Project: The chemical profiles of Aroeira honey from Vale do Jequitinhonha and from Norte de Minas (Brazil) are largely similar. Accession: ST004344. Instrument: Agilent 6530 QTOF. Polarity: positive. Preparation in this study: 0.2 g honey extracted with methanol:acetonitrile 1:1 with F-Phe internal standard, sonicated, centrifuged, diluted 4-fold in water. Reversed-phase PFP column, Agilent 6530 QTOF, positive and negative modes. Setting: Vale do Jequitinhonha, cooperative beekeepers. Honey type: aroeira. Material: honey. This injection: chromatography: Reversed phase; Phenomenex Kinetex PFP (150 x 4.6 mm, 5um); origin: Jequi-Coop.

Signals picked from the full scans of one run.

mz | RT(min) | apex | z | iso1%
127.074 | 8.51 | 1.2e3 | - | -
241.100 | 8.51 | 1.1e3 | - | -
353.122 | 8.52 | 2.9e3 | - | -
133.927 | 8.52 | 1.9e3 | - | -
129.104 | 8.52 | 1.3e3 | - | -
171.055 | 8.52 | 1.1e3 | - | -
504.243 | 8.52 | 1.1e3 | - | -
210.111 | 8.53 | 1.8e3 | - | -
335.165 | 8.53 | 1.3e3 | - | -
153.138 | 8.53 | 1.1e3 | - | -
169.077 | 8.54 | 3.4e3 | - | -
342.154 | 8.54 | 2.2e3 | - | -
297.031 | 8.54 | 1.2e3 | - | -
252.123 | 8.55 | 2.5e3 | - | -
234.111 | 8.55 | 1.7e3 | - | -
320.188 | 8.55 | 1.1e3 | - | -
332.129 | 8.56 | 1.4e3 | - | -
245.100 | 8.56 | 1.3e3 | - | -
479.166 | 8.57 | 1.3e3 | - | -
387.155 | 8.57 | 1.2e3 | - | -
161.107 | 8.57 | 3.1e3 | - | -
447.134 | 8.58 | 2.3e3 | 1 | 37
217.107 | 8.58 | 1.3e3 | - | -
126.968 | 8.58 | 1.2e3 | - | -
399.126 | 8.58 | 1.2e3 | - | -
227.080 | 8.59 | 4.4e3 | - | -
465.186 | 8.59 | 3.0e3 | 1 | 23
311.105 | 8.59 | 1.8e3 | - | -
341.022 | 8.59 | 1.5e3 | - | -
116.055 | 8.59 | 1.3e3 | - | -
103.054 | 8.59 | 1.2e3 | - | -
127.053 | 8.59 | 1.2e3 | - | -
294.992 | 8.59 | 1.2e3 | - | -
373.182 | 8.60 | 4.4e3 | - | -
289.119 | 8.60 | 3.6e3 | - | -
275.050 | 8.60 | 2.4e3 | - | -
429.167 | 8.60 | 2.2e3 | 1 | 35
425.141 | 8.60 | 1.6e3 | - | -
357.113 | 8.60 | 1.4e3 | - | -
265.028 | 8.60 | 1.3e3 | - | -
152.982 | 8.61 | 1.6e3 | - | -
375.155 | 8.61 | 1.4e3 | - | -
126.948 | 8.61 | 1.2e3 | - | -
247.108 | 8.62 | 1.1e3 | - | -
284.186 | 8.62 | 1.1e3 | - | -
244.098 | 8.62 | 1.3e3 | - | -
348.128 | 8.62 | 1.1e3 | - | -
353.121 | 8.63 | 3.7e3 | 1 | 29
365.133 | 8.63 | 3.0e3 | - | -
185.119 | 8.63 | 1.5e3 | - | -
116.930 | 8.63 | 1.3e3 | - | -
141.960 | 8.64 | 1.2e3 | - | -
347.123 | 8.65 | 2.8e3 | - | -
313.124 | 8.65 | 1.2e3 | - | -
325.133 | 8.65 | 1.1e3 | - | -
405.166 | 8.66 | 2.5e3 | - | -
110.068 | 8.66 | 1.5e3 | - | -
307.080 | 8.66 | 1.1e3 | - | -
445.796 | 8.67 | 1.9e3 | - | -
153.136 | 8.67 | 1.1e3 | - | -
109.075 | 8.67 | 1.1e3 | - | -
431.182 | 8.68 | 3.0e3 | - | -
149.060 | 8.68 | 1.8e3 | - | -
123.116 | 8.68 | 1.1e3 | - | -
382.148 | 8.68 | 1.1e3 | - | -
320.185 | 8.69 | 1.3e3 | - | -
207.138 | 8.69 | 1.2e3 | - | -
256.108 | 8.70 | 2.8e3 | - | -
304.129 | 8.70 | 2.3e3 | - | -
166.087 | 8.70 | 1.7e3 | - | -
149.096 | 8.70 | 1.6e3 | - | -
315.159 | 8.72 | 1.4e3 | - | -
167.034 | 8.72 | 1.1e3 | - | -
150.113 | 8.73 | 1.1e3 | - | -
211.086 | 8.73 | 3.0e3 | - | -
319.131 | 8.73 | 1.8e3 | - | -
158.061 | 8.73 | 1.4e3 | - | -
374.185 | 8.73 | 1.2e3 | - | -
140.961 | 8.73 | 1.1e3 | - | -
271.108 | 8.74 | 2.5e3 | - | -
198.078 | 8.74 | 1.2e3 | - | -
127.074 | 8.74 | 1.2e3 | - | -
290.171 | 8.74 | 1.1e3 | - | -
376.101 | 8.76 | 1.6e3 | - | -
155.154 | 8.77 | 2.9e3 | - | -
499.142 | 8.77 | 2.1e3 | 1 | 22
134.893 | 8.77 | 1.4e3 | - | -
265.023 | 8.77 | 1.2e3 | - | -
132.102 | 8.77 | 1.1e3 | - | -
144.100 | 8.77 | 1.1e3 | - | -
381.141 | 8.78 | 2.6e3 | - | -
246.149 | 8.78 | 1.4e3 | - | -
161.059 | 8.78 | 1.3e3 | - | -
225.106 | 8.78 | 1.2e3 | - | -
170.996 | 8.78 | 1.1e3 | - | -
121.099 | 8.78 | 1.0e3 | - | -
322.201 | 8.79 | 1.7e3 | - | -
186.150 | 8.79 | 1.3e3 | - | -
100.955 | 8.79 | 1.2e3 | - | -
419.316 | 8.79 | 1.1e3 | - | -
